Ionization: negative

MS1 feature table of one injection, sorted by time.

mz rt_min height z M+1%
173.875 10.23 1.8e1 - -
287.789 10.23 9.5e0 - -
143.988 10.23 8.1e0 - -
531.267 10.23 5.1e0 - -
117.928 10.24 2.9e1 - -
146.939 10.24 1.9e1 - -
119.915 10.24 7.1e0 - -
159.899 10.24 4.1e0 - -
162.983 10.25 1.6e1 - -
127.943 10.25 8.1e0 - -
117.930 10.28 3.6e1 - -
145.929 10.28 2.2e1 - -
173.933 10.28 7.7e0 - -
150.915 10.29 5.1e0 - -
118.999 10.30 6.1e0 - -
173.872 10.31 2.1e1 - -
214.862 10.31 5.1e0 - -
134.987 10.32 1.4e1 - -
218.868 10.33 8.1e0 - -
102.947 10.35 2.7e1 - -
162.988 10.35 1.6e1 - -
262.855 10.36 1.4e1 - -
101.944 10.36 1.1e1 - -
118.994 10.37 1.1e1 - -
200.859 10.37 8.1e0 - -
199.855 10.38 1.3e1 - -
675.343 10.38 8.1e0 - -
190.928 10.38 1.7e1 - -
127.867 10.38 1.0e1 - -
130.888 10.39 5.4e0 - -
178.981 10.40 1.4e1 - -
217.859 10.41 9.3e0 - -
206.976 10.42 3.0e1 - -
118.931 10.43 1.0e1 - -
216.852 10.44 8.6e0 - -
143.990 10.44 6.1e0 - -
169.879 10.44 5.1e0 - -
145.932 10.45 1.9e1 - -
125.930 10.46 3.3e1 - -
173.875 10.46 1.4e1 - -
134.896 10.47 1.7e1 - -
110.951 10.47 6.1e0 - -
154.933 10.48 8.4e0 - -
109.946 10.49 5.1e0 - -
103.922 10.49 1.9e1 - -
101.936 10.49 1.4e1 - -
171.928 10.49 9.1e0 - -
418.958 10.50 1.7e1 - -
188.852 10.50 8.1e0 - -
118.926 10.51 9.0e0 - -
114.937 10.53 1.8e1 - -
125.877 10.53 1.1e1 - -
229.795 10.53 3.0e0 - -
368.958 10.54 3.0e0 - -
172.859 10.54 7.5e0 - -
162.985 10.55 1.4e1 - -
135.898 10.55 5.1e0 - -
206.972 10.56 2.9e1 - -
128.934 10.57 5.1e0 - -
125.874 10.60 1.1e1 - -
187.979 10.60 1.1e1 - -
117.931 10.61 3.1e1 - -
216.850 10.61 8.1e0 - -
206.976 10.62 2.3e1 - -
118.925 10.62 9.3e0 - -
127.874 10.62 8.2e0 - -
136.893 10.62 7.3e0 - -
215.873 10.62 7.1e0 - -
119.917 10.62 5.1e0 - -
173.875 10.63 1.8e1 - -
112.987 10.63 1.6e1 - -
189.868 10.64 5.1e0 - -
134.895 10.65 2.0e1 - -
206.970 10.66 2.3e1 - -
143.985 10.67 9.2e0 - -
109.941 10.67 7.2e0 - -
123.899 10.67 4.6e0 - -
132.906 10.67 4.1e0 - -
144.925 10.68 3.0e1 - -
102.947 10.69 3.3e1 - -
169.879 10.70 5.1e0 - -
418.970 10.71 2.0e1 - -
113.929 10.71 5.1e0 - -
125.876 10.72 1.7e1 - -
173.929 10.73 6.1e0 - -
102.952 10.74 2.7e1 - -
112.986 10.74 8.1e0 - -
178.979 10.75 1.2e1 - -
118.935 10.75 9.2e0 - -
135.901 10.75 8.1e0 - -
143.990 10.75 4.1e0 - -
174.869 10.76 1.6e1 - -
144.927 10.78 2.8e1 - -
418.978 10.78 1.8e1 - -
126.931 10.78 8.1e0 - -
136.894 10.78 7.5e0 - -
114.937 10.79 2.1e1 - -
104.934 10.81 6.1e0 - -
118.925 10.82 1.3e1 - -
125.877 10.82 1.2e1 - -
126.936 10.82 8.1e0 - -
122.901 10.83 4.1e0 - -
145.930 10.84 1.3e1 - -
297.155 10.84 6.1e0 - -
167.881 10.84 5.1e0 - -
155.873 10.85 9.1e0 - -
117.929 10.86 4.0e1 - -
101.934 10.86 2.1e1 - -
183.012 10.86 1.2e1 - -
174.869 10.87 1.2e1 - -
173.937 10.87 7.1e0 - -
112.984 10.88 1.0e1 - -
187.969 10.88 7.1e0 - -
205.846 10.88 4.1e0 - -
143.988 10.91 7.0e0 - -
168.991 10.91 6.7e0 - -
178.975 10.93 1.2e1 - -
206.973 10.93 2.5e1 - -
741.451 10.93 6.1e0 - -
112.989 10.94 8.1e0 - -
418.967 10.95 2.6e1 - -
118.930 10.96 1.1e1 - -
485.267 10.96 9.1e0 - -
118.995 10.96 8.5e0 - -
187.855 10.97 1.2e1 - -
119.000 10.98 1.3e1 - -
207.923 10.98 4.1e0 - -
272.787 10.99 1.0e1 - -
162.980 11.00 1.9e1 - -
317.781 11.00 5.1e0 - -
112.987 11.01 1.4e1 - -
174.881 11.03 1.0e1 - -
162.983 11.05 1.7e1 - -
114.936 11.06 1.8e1 - -
146.941 11.06 1.6e1 - -
174.870 11.06 1.5e1 - -
102.950 11.07 3.1e1 - -
683.461 11.07 8.1e0 - -
118.927 11.08 1.0e1 - -
144.924 11.09 3.8e1 - -
134.987 11.09 1.0e1 - -
235.925 11.09 5.1e0 - -
272.782 11.09 1.1e1 - -
123.905 11.09 7.1e0 - -
118.994 11.10 1.1e1 - -
127.939 11.10 7.3e0 - -
117.931 11.11 3.5e1 - -
114.933 11.11 1.3e1 - -
125.873 11.11 1.3e1 - -
216.850 11.11 9.4e0 - -
126.931 11.11 6.0e0 - -
102.947 11.13 2.6e1 - -
217.867 11.13 9.4e0 - -
162.987 11.15 2.0e1 - -
190.920 11.15 1.2e1 - -
265.151 11.17 1.5e1 - -
146.939 11.17 1.5e1 - -
135.903 11.17 1.1e1 - -
137.009 11.18 3.8e1 - -
183.014 11.18 1.1e1 - -
265.841 11.18 6.1e0 - -
112.989 11.19 1.1e1 - -
172.864 11.19 1.0e1 - -
151.921 11.20 5.1e0 - -
225.895 11.21 4.1e0 - -
765.531 11.21 4.1e0 - -
145.928 11.22 1.9e1 - -
114.936 11.22 1.4e1 - -
183.010 11.22 1.2e1 - -
171.932 11.23 1.0e1 - -
162.985 11.24 1.3e1 - -
109.947 11.24 7.1e0 - -
206.973 11.25 2.7e1 - -
102.951 11.26 2.5e1 - -
113.925 11.26 7.1e0 - -
457.781 11.26 4.1e0 - -
114.933 11.28 1.7e1 - -
199.851 11.29 1.8e1 - -
190.927 11.29 5.1e0 - -
112.985 11.31 1.0e1 - -
270.803 11.31 4.1e0 - -
125.876 11.32 1.4e1 - -
134.896 11.33 1.7e1 - -
103.921 11.33 1.4e1 - -
126.935 11.33 7.1e0 - -
117.928 11.34 3.6e1 - -
174.872 11.35 1.4e1 - -
685.445 11.35 8.1e0 - -
143.987 11.36 7.1e0 - -
197.859 11.36 5.1e0 - -
102.948 11.37 2.5e1 - -
743.477 11.37 8.1e0 - -
216.843 11.37 7.1e0 - -
118.994 11.38 1.1e1 - -
505.247 11.38 9.1e0 - -
270.869 11.40 5.1e0 - -
113.933 11.41 7.1e0 - -
709.457 11.41 6.0e0 - -
137.010 11.44 3.9e1 - -
172.868 11.44 1.5e1 - -
